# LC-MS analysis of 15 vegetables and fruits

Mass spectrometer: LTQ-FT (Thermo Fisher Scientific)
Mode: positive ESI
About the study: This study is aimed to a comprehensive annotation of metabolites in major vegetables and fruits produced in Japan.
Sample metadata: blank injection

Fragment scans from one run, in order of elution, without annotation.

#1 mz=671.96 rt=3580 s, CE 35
(264.89 35),
(284.38 100),
(353.44 37),
(451.07 75),
(455.05 39),
(583.43 47),
(642.90 50),
(650.81 62),
(653.51 78),
(654.22 70)

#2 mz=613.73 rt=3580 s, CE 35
(305.53 32),
(307.26 59),
(349.37 100),
(351.28 36),
(415.26 60),
(455.20 48),
(473.34 61),
(595.21 49),
(596.14 82),
(613.57 47)

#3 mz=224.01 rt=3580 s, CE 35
(182.84 100),
(200.74 6),
(206.07 4),
(207.15 7),
(208.05 9),
(209.72 1)

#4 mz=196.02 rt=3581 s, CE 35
(134.00 15),
(137.35 12),
(138.01 12),
(138.97 37),
(149.12 10),
(154.74 100),
(175.23 30),
(177.54 8),
(178.15 16),
(184.20 16)

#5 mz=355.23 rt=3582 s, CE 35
(189.24 4),
(266.94 3),
(282.24 6),
(301.15 2),
(309.28 4),
(313.75 54),
(319.31 9),
(327.04 10),
(331.71 7),
(337.23 100)

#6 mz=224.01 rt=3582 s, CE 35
(152.07 1),
(178.04 2),
(181.77 2),
(182.80 100),
(195.87 1),
(200.83 2),
(203.16 2),
(206.07 5),
(207.34 5),
(208.09 14)

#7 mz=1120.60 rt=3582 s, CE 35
(546.01 23),
(778.00 31),
(802.28 16),
(866.49 20),
(878.20 13),
(889.98 14),
(987.84 14),
(989.96 100),
(1007.50 15),
(1092.04 14)

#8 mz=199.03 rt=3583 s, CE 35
(68.89 51),
(82.84 76),
(94.94 48),
(96.83 84),
(99.91 40),
(106.89 59),
(110.96 57),
(121.03 64),
(157.95 100),
(181.06 59)

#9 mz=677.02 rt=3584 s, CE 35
(284.96 32),
(535.44 45),
(554.76 27),
(573.14 30),
(623.08 31),
(630.87 53),
(635.87 70),
(640.35 33),
(655.37 100),
(676.74 31)

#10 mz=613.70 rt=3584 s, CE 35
(305.25 54),
(306.23 69),
(307.23 81),
(349.46 45),
(397.32 62),
(415.02 100),
(454.85 63),
(567.87 42),
(584.56 53),
(595.94 78)

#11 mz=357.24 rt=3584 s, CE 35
(213.17 2),
(239.08 2),
(255.10 2),
(315.84 9),
(321.20 13),
(333.58 2),
(334.19 2),
(339.20 100),
(340.05 3),
(345.06 2)

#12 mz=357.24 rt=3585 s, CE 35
(285.24 4),
(313.08 10),
(315.09 5),
(317.02 6),
(318.04 5),
(323.22 23),
(327.80 3),
(341.17 100),
(341.98 5),
(344.05 3)

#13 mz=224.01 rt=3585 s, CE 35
(164.93 2),
(180.00 1),
(182.82 100),
(200.79 4),
(202.99 2),
(205.26 1),
(206.05 4),
(207.06 3),
(208.04 8),
(208.94 1)

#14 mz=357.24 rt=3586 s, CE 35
(211.30 2),
(227.20 3),
(245.20 5),
(254.64 1),
(313.16 1),
(314.99 2),
(315.93 9),
(321.25 8),
(339.19 100),
(339.93 1)

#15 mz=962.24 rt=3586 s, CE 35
(320.28 76),
(612.92 62),
(765.94 64),
(788.18 93),
(897.65 100)

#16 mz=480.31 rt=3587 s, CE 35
(227.25 80),
(256.86 62),
(323.22 42),
(336.14 78),
(364.51 44),
(417.20 47),
(435.06 78),
(448.44 53),
(462.25 83),
(463.07 100)

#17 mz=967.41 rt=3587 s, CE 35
(686.49 28),
(740.71 49),
(768.95 27),
(894.59 16),
(916.97 25),
(921.54 18),
(925.49 100),
(950.18 24),
(952.41 60),
(957.92 77)

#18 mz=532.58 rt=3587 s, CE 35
(281.78 30),
(282.44 100),
(283.52 24),
(294.17 27),
(428.27 20),
(467.96 24),
(486.29 25),
(491.88 30),
(514.25 40),
(515.18 67)

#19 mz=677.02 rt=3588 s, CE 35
(301.49 36),
(425.36 55),
(443.82 33),
(590.51 42),
(631.15 36),
(633.01 38),
(635.53 97),
(638.80 61),
(641.01 41),
(658.90 100)

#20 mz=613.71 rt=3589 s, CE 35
(305.39 65),
(306.30 78),
(307.46 93),
(397.65 49),
(454.93 82),
(572.48 52),
(577.12 87),
(578.99 53),
(595.44 76),
(596.27 100)

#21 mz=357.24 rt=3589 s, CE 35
(245.09 2),
(285.07 2),
(303.44 2),
(311.34 3),
(315.30 3),
(316.03 4),
(321.19 9),
(325.24 2),
(333.71 2),
(339.27 100)

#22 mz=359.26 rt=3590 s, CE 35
(230.20 4),
(251.05 3),
(313.10 6),
(315.16 3),
(315.86 4),
(318.06 6),
(323.29 12),
(331.33 4),
(341.25 100),
(344.23 4)

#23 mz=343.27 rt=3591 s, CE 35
(111.04 1),
(228.92 1),
(247.17 1),
(307.12 2),
(308.06 1),
(325.21 100)

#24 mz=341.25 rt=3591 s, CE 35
(146.82 4),
(156.97 2),
(161.07 2),
(241.15 2),
(245.29 2),
(247.24 3),
(295.11 2),
(299.88 2),
(305.09 6),
(323.26 100)

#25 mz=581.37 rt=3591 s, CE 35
(213.14 10),
(296.65 13),
(313.27 18),
(429.35 15),
(527.05 15),
(535.45 11),
(545.01 12),
(556.08 11),
(563.07 100),
(564.35 17)

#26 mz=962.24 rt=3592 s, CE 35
(504.81 76),
(897.67 55),
(899.28 46),
(931.93 46),
(941.95 24),
(943.34 100)

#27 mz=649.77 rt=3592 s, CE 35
(272.98 34),
(309.14 20),
(365.48 27),
(545.54 45),
(561.70 21),
(590.46 22),
(620.48 26),
(621.42 46),
(631.71 100),
(649.78 83)

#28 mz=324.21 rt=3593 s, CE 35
(212.01 3),
(268.14 100),
(306.11 1)

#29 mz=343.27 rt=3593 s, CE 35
(247.11 3),
(300.89 1),
(307.23 5),
(325.21 100),
(326.08 1)

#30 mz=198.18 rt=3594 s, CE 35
(68.89 42),
(80.89 48),
(82.90 100),
(92.89 42),
(94.94 43),
(96.96 94),
(106.99 46),
(110.89 36),
(113.99 32),
(120.95 48)

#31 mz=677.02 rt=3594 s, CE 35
(352.30 16),
(460.35 21),
(491.09 23),
(496.40 19),
(517.87 16),
(530.20 54),
(580.74 16),
(630.65 25),
(631.36 28),
(659.30 100)

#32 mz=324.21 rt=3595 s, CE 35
(212.10 3),
(268.10 100),
(306.41 1)

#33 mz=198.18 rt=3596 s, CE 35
(68.83 47),
(80.88 50),
(82.82 100),
(92.93 50),
(94.88 51),
(96.95 82),
(106.96 51),
(110.92 31),
(113.99 32),
(121.00 47)

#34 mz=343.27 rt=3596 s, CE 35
(108.86 1),
(283.30 1),
(307.08 5),
(325.20 100),
(326.18 1)

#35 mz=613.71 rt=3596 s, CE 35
(305.32 100),
(307.41 43),
(413.39 40),
(455.18 47),
(473.07 44),
(567.27 59),
(577.38 43),
(581.52 38),
(592.44 73),
(613.63 70)

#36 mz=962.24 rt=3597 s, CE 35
(309.52 57),
(729.56 15),
(741.20 17),
(774.78 36),
(897.14 100),
(915.34 63),
(935.54 26),
(962.36 17)

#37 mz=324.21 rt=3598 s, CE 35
(212.02 4),
(268.11 100),
(306.02 2)

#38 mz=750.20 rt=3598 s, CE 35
(439.89 23),
(473.23 20),
(522.55 41),
(593.37 30),
(690.98 49),
(713.27 34),
(722.58 29),
(730.88 33),
(732.26 100),
(733.70 27)

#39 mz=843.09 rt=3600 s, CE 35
(700.39 30),
(730.86 16),
(734.83 18),
(758.33 21),
(805.02 15),
(807.43 17),
(820.07 39),
(824.02 85),
(826.61 100),
(827.64 32)

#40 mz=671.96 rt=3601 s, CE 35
(473.16 37),
(492.11 40),
(519.38 32),
(615.55 38),
(625.53 68),
(649.91 49),
(652.51 45),
(653.32 78),
(654.28 100),
(658.30 62)

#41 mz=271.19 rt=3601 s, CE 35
(147.01 7),
(173.03 5),
(189.13 5),
(197.10 5),
(211.15 5),
(215.16 5),
(229.19 5),
(235.16 7),
(239.03 5),
(253.05 100)

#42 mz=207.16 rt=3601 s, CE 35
(88.83 20),
(133.02 42),
(144.99 30),
(148.97 6),
(150.94 100),
(160.92 3),
(164.90 6),
(165.93 13),
(178.99 4),
(189.03 14)

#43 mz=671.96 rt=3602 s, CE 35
(308.28 37),
(368.87 30),
(473.63 57),
(500.60 34),
(513.35 36),
(567.17 31),
(610.58 30),
(635.03 28),
(643.61 47),
(653.70 100)

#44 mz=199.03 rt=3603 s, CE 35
(68.92 61),
(80.84 68),
(82.84 100),
(92.97 48),
(96.98 95),
(106.92 54),
(110.91 68),
(121.03 62),
(157.81 81),
(181.06 49)

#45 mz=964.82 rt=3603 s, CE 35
(749.39 14),
(851.38 9),
(878.11 100),
(926.47 55),
(929.77 11),
(947.35 8),
(964.74 31)

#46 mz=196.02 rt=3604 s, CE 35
(95.01 5),
(133.09 7),
(138.06 10),
(139.06 29),
(150.07 8),
(154.84 100),
(168.05 8),
(175.40 13),
(178.01 29),
(184.15 28)

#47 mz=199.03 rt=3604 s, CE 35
(68.91 46),
(80.86 69),
(82.97 96),
(95.00 50),
(96.88 93),
(106.98 53),
(110.95 55),
(120.96 55),
(157.89 100),
(180.99 71)

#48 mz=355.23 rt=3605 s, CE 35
(146.83 3),
(261.17 3),
(282.38 3),
(309.13 3),
(313.73 58),
(319.04 4),
(327.23 6),
(331.60 7),
(337.17 100),
(338.47 4)

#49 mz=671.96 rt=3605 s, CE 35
(256.82 44),
(297.79 51),
(323.03 49),
(359.45 44),
(415.36 53),
(493.19 55),
(502.49 47),
(539.60 83),
(653.31 60),
(654.20 100)

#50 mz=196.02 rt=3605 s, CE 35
(90.00 5),
(98.25 5),
(137.81 12),
(138.91 55),
(150.13 5),
(154.86 100),
(168.20 9),
(175.40 27),
(178.08 14),
(184.33 19)

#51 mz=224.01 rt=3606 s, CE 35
(179.87 2),
(182.80 100),
(195.93 1),
(200.75 3),
(206.13 2),
(207.09 6),
(208.09 10),
(210.03 2),
(223.91 1)

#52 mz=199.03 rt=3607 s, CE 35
(68.87 52),
(80.93 66),
(82.92 100),
(94.94 55),
(97.02 94),
(99.91 66),
(106.98 62),
(111.00 77),
(120.98 52),
(157.99 83)

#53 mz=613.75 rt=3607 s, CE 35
(304.63 16),
(305.36 37),
(307.35 100),
(349.68 32),
(415.22 36),
(520.74 43),
(558.69 23),
(567.63 40),
(603.41 19),
(613.48 18)

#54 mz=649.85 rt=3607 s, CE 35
(267.20 24),
(593.38 29),
(619.87 26),
(621.49 26),
(631.20 100),
(631.83 26),
(632.99 22),
(640.38 28),
(642.92 22),
(649.51 23)

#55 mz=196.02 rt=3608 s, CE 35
(136.36 14),
(138.02 40),
(138.95 73),
(151.95 15),
(154.35 32),
(154.97 100),
(160.44 14),
(175.27 58),
(178.05 63),
(184.34 16)

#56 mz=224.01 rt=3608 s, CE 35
(167.97 2),
(177.90 1),
(182.89 100),
(200.84 5),
(205.47 1),
(206.13 3),
(206.94 9),
(207.97 11)

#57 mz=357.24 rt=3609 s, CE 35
(121.00 2),
(123.09 2),
(135.07 2),
(153.23 2),
(197.09 3),
(215.12 2),
(311.21 2),
(315.83 5),
(321.25 7),
(339.22 100)

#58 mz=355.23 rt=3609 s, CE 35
(157.02 2),
(267.13 2),
(282.44 2),
(295.27 2),
(309.28 6),
(313.85 51),
(319.17 3),
(327.21 8),
(331.58 10),
(337.23 100)

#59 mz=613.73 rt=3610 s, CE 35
(305.36 68),
(306.48 76),
(307.18 77),
(308.70 72),
(351.14 48),
(567.47 100),
(578.38 47),
(581.13 46),
(595.52 92),
(605.67 62)

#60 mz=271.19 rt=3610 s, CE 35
(147.04 10),
(154.84 4),
(197.00 6),
(211.22 5),
(215.10 5),
(229.08 7),
(235.11 6),
(238.94 5),
(243.17 4),
(253.07 100)

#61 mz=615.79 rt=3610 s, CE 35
(308.31 36),
(457.46 26),
(564.99 51),
(572.30 29),
(574.37 19),
(597.88 28),
(598.58 100),
(599.48 22),
(606.50 46),
(615.43 27)

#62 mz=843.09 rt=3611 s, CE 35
(355.92 63),
(495.35 56),
(744.45 30),
(745.66 43),
(770.30 29),
(778.34 33),
(806.48 87),
(812.56 100),
(823.66 54),
(824.30 35)

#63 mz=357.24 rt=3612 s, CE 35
(159.21 2),
(188.91 2),
(239.22 2),
(245.05 2),
(253.23 2),
(256.63 2),
(285.04 2),
(315.88 11),
(321.29 11),
(339.29 100)

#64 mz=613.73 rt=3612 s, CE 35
(305.84 60),
(349.30 38),
(397.28 21),
(415.11 29),
(506.89 50),
(567.43 65),
(568.38 23),
(591.48 27),
(595.30 100),
(596.44 45)

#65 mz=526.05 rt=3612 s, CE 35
(265.11 38),
(309.62 49),
(327.08 67),
(445.13 37),
(453.26 41),
(480.13 36),
(488.25 49),
(507.40 56),
(508.27 38),
(509.28 100)

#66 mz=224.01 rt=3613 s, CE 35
(110.99 1),
(139.13 1),
(163.95 1),
(178.12 2),
(182.83 100),
(200.66 5),
(206.07 3),
(207.10 4),
(208.03 12),
(211.86 1)

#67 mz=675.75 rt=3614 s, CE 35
(382.00 32),
(385.38 33),
(507.52 39),
(619.91 66),
(630.71 44),
(639.20 32),
(640.23 34),
(657.32 100),
(658.22 61),
(672.08 29)

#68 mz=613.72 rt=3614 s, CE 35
(218.24 77),
(305.34 62),
(307.52 51),
(349.39 68),
(455.16 96),
(558.80 53),
(567.58 74),
(595.25 85),
(596.33 100),
(597.08 59)

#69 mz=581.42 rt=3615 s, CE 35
(385.35 24),
(446.69 29),
(521.32 29),
(533.58 29),
(544.40 47),
(545.27 29),
(560.61 23),
(563.37 100),
(564.48 34),
(572.18 31)

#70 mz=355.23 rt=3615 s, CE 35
(183.17 3),
(243.29 3),
(282.31 3),
(308.98 3),
(311.20 3),
(313.77 45),
(327.31 7),
(331.68 6),
(337.15 100),
(338.27 2)

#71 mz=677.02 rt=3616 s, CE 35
(309.47 20),
(479.28 18),
(536.41 21),
(581.12 18),
(591.20 22),
(597.09 31),
(633.43 20),
(635.86 50),
(658.38 100),
(659.27 18)

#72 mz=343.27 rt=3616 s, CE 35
(145.04 1),
(247.20 1),
(301.84 1),
(307.09 2),
(325.19 100)

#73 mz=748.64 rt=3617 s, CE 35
(409.13 17),
(616.89 23),
(637.15 26),
(654.75 21),
(687.53 37),
(725.41 37),
(727.78 42),
(731.32 100),
(739.31 25),
(748.87 26)

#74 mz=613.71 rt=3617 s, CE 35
(307.38 75),
(349.49 100),
(415.25 54),
(523.08 43),
(573.19 58),
(577.26 45),
(585.64 66),
(595.04 93),
(596.24 100),
(613.44 84)

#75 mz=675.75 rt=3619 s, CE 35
(411.35 54),
(417.03 44),
(501.73 23),
(555.37 28),
(587.59 67),
(611.91 32),
(617.89 57),
(657.54 100),
(658.73 22),
(675.58 79)

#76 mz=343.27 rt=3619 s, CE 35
(231.03 1),
(301.89 1),
(307.23 5),
(325.19 100)

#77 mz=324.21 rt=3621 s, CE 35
(211.99 3),
(268.16 100),
(306.07 1)

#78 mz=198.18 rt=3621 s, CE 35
(68.87 57),
(80.92 57),
(82.96 99),
(92.92 47),
(94.96 65),
(96.90 100),
(106.88 64),
(110.94 38),
(113.96 43),
(120.97 60)

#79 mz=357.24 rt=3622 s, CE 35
(195.30 3),
(245.24 2),
(269.20 2),
(303.26 3),
(311.12 1),
(313.37 2),
(315.93 7),
(321.05 9),
(333.94 2),
(339.21 100)

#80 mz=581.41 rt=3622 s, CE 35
(270.90 14),
(313.01 21),
(325.55 14),
(337.46 20),
(518.22 14),
(534.92 26),
(537.77 14),
(563.07 100),
(564.02 55),
(564.63 18)

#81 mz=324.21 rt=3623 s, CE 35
(212.08 4),
(268.12 100)

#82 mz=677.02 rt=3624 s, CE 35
(309.30 12),
(453.37 19),
(528.35 9),
(545.13 24),
(553.19 17),
(579.21 10),
(614.94 33),
(633.20 16),
(635.88 100),
(658.81 21)

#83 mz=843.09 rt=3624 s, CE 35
(255.06 22),
(459.35 54),
(513.01 29),
(556.00 38),
(824.83 100)

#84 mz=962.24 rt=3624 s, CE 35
(565.41 76),
(695.75 63),
(706.36 100),
(817.25 39),
(884.49 54),
(904.51 67),
(915.58 24),
(921.69 87),
(933.94 92),
(944.70 76)

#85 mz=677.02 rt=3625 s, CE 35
(542.93 38),
(559.82 26),
(566.59 37),
(581.27 79),
(597.61 27),
(605.63 42),
(614.38 39),
(636.17 100),
(640.25 78),
(658.46 35)

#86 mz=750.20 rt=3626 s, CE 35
(301.02 33),
(381.11 24),
(485.17 38),
(645.36 26),
(663.64 39),
(682.22 68),
(696.52 39),
(704.59 52),
(732.04 26),
(750.52 100)

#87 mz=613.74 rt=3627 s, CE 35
(305.32 33),
(307.34 40),
(338.18 28),
(349.36 32),
(455.20 100),
(552.20 46),
(567.54 46),
(594.64 65),
(596.42 35),
(598.47 28)

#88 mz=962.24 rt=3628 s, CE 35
(478.92 17),
(745.11 23),
(842.59 19),
(905.61 17),
(915.81 37),
(917.11 21),
(918.44 23),
(943.43 20),
(956.59 18),
(961.92 100)

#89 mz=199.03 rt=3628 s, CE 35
(68.92 65),
(80.91 56),
(82.99 82),
(94.93 69),
(96.88 100),
(106.87 79),
(110.91 92),
(120.95 76),
(157.97 65),
(180.96 62)

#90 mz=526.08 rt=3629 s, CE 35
(235.21 59),
(341.32 45),
(367.26 64),
(385.20 37),
(425.33 26),
(479.38 44),
(503.58 36),
(507.74 89),
(509.17 100),
(525.73 39)

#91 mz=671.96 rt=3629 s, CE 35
(281.45 33),
(397.27 63),
(415.10 27),
(556.36 50),
(566.63 48),
(567.37 36),
(584.09 33),
(633.74 58),
(653.19 100),
(654.36 56)

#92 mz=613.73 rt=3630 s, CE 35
(306.35 72),
(307.46 90),
(327.14 51),
(349.44 52),
(414.88 69),
(454.60 51),
(455.21 89),
(595.41 100),
(600.81 44),
(613.38 41)

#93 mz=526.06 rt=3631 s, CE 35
(187.04 35),
(327.18 38),
(409.52 46),
(451.98 37),
(468.00 44),
(480.26 64),
(482.55 42),
(484.82 59),
(508.08 39),
(509.11 100)

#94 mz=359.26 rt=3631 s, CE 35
(251.16 5),
(265.29 5),
(313.10 8),
(318.09 5),
(323.14 14),
(331.22 3),
(341.13 100),
(342.12 4),
(344.03 6),
(345.59 3)

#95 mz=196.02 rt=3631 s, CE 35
(134.10 9),
(137.91 15),
(138.96 38),
(151.97 5),
(154.88 100),
(160.99 7),
(167.98 6),
(175.37 29),
(178.05 14),
(184.32 9)

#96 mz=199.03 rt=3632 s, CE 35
(68.87 47),
(80.91 43),
(82.90 83),
(94.92 45),
(96.88 81),
(106.93 49),
(110.91 61),
(120.93 53),
(157.93 100),
(180.93 45)

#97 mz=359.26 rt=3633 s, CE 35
(164.85 4),
(251.15 5),
(265.26 6),
(279.05 4),
(284.39 5),
(313.00 10),
(317.94 9),
(323.31 20),
(328.34 4),
(341.19 100)

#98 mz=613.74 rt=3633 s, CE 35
(305.46 55),
(306.92 100),
(415.28 22),
(454.97 17),
(567.09 27),
(585.14 21),
(590.07 26),
(591.85 27),
(595.34 36),
(596.31 55)

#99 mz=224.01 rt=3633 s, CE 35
(177.97 2),
(179.91 2),
(181.82 1),
(182.82 100),
(200.77 5),
(206.90 7),
(208.05 11)

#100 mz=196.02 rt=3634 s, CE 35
(97.86 6),
(133.36 6),
(134.07 6),
(138.02 19),
(138.99 60),
(154.88 100),
(175.14 35),
(178.04 25),
(179.14 9),
(184.28 9)

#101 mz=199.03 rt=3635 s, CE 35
(82.97 100),
(92.95 44),
(94.96 46),
(96.94 82),
(99.91 41),
(106.90 43),
(110.97 57),
(120.98 47),
(158.02 58),
(181.04 56)

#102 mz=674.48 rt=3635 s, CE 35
(398.38 55),
(444.15 24),
(482.29 20),
(512.16 18),
(615.19 17),
(630.20 25),
(638.05 100),
(645.78 27),
(655.33 22),
(657.46 23)

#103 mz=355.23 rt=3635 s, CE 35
(175.10 2),
(239.01 3),
(253.10 3),
(309.19 5),
(310.90 3),
(313.80 55),
(319.24 7),
(327.23 4),
(331.69 8),
(337.21 100)

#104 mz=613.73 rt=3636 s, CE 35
(306.40 60),
(307.56 85),
(308.69 100),
(327.24 68),
(349.34 56),
(357.11 51),
(455.30 91),
(467.41 42),
(595.71 73),
(596.49 79)

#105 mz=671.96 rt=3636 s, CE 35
(282.94 32),
(309.05 24),
(455.08 100),
(625.74 34),
(626.95 62),
(635.91 29),
(637.39 24),
(653.11 24),
(654.04 98),
(662.92 46)

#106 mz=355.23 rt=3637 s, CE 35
(261.03 4),
(267.17 3),
(282.32 4),
(297.18 4),
(309.36 6),
(313.80 42),
(319.21 5),
(327.21 7),
(331.60 4),
(337.18 100)

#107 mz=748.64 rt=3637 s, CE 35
(461.29 32),
(505.36 23),
(537.50 34),
(591.41 46),
(643.75 25),
(679.79 40),
(691.49 47),
(713.41 50),
(730.47 100),
(731.30 65)

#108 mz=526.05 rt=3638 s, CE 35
(251.17 37),
(327.23 59),
(429.26 40),
(446.40 63),
(451.04 46),
(467.53 76),
(483.88 44),
(490.21 58),
(507.94 100),
(509.22 82)

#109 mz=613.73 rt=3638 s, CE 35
(305.15 31),
(307.35 60),
(309.13 34),
(349.27 66),
(550.16 45),
(562.29 38),
(568.49 45),
(595.52 100),
(596.50 50),
(613.66 38)

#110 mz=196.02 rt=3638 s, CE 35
(136.28 11),
(138.32 24),
(138.97 67),
(151.80 9),
(154.28 27),
(154.89 100),
(168.01 17),
(175.35 10),
(178.01 38),
(178.98 12)

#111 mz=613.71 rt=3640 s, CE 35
(228.98 33),
(307.21 62),
(309.23 31),
(349.38 71),
(455.07 73),
(533.99 31),
(567.62 39),
(577.01 70),
(595.05 91),
(596.43 100)

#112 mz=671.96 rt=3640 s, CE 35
(430.71 30),
(455.22 25),
(473.43 44),
(563.08 30),
(615.83 32),
(617.81 28),
(627.31 55),
(636.19 32),
(652.89 32),
(654.06 100)

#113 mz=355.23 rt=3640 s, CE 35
(243.21 3),
(266.97 4),
(282.22 5),
(297.20 5),
(309.30 3),
(313.76 52),
(319.26 6),
(327.08 4),
(331.61 9),
(337.17 100)

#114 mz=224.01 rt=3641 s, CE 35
(182.89 100),
(196.09 2),
(200.68 7),
(206.13 4),
(207.13 6),
(208.06 10),
(210.13 1),
(213.51 1)

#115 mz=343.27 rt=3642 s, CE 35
(172.84 1),
(301.13 1),
(302.08 2),
(307.20 4),
(325.24 100),
(326.15 1)

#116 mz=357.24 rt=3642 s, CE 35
(160.99 2),
(201.25 2),
(263.24 2),
(269.23 1),
(273.67 1),
(299.21 2),
(315.93 6),
(321.20 9),
(339.22 100),
(348.17 1)

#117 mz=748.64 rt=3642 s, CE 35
(330.76 13),
(525.20 7),
(578.84 8),
(600.96 4),
(645.26 17),
(712.78 15),
(731.12 100),
(735.28 18),
(739.29 31),
(748.61 27)

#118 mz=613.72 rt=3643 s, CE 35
(306.37 68),
(307.39 100),
(311.00 48),
(453.08 29),
(566.96 68),
(569.19 33),
(595.18 99),
(596.10 61),
(601.18 38),
(613.71 25)
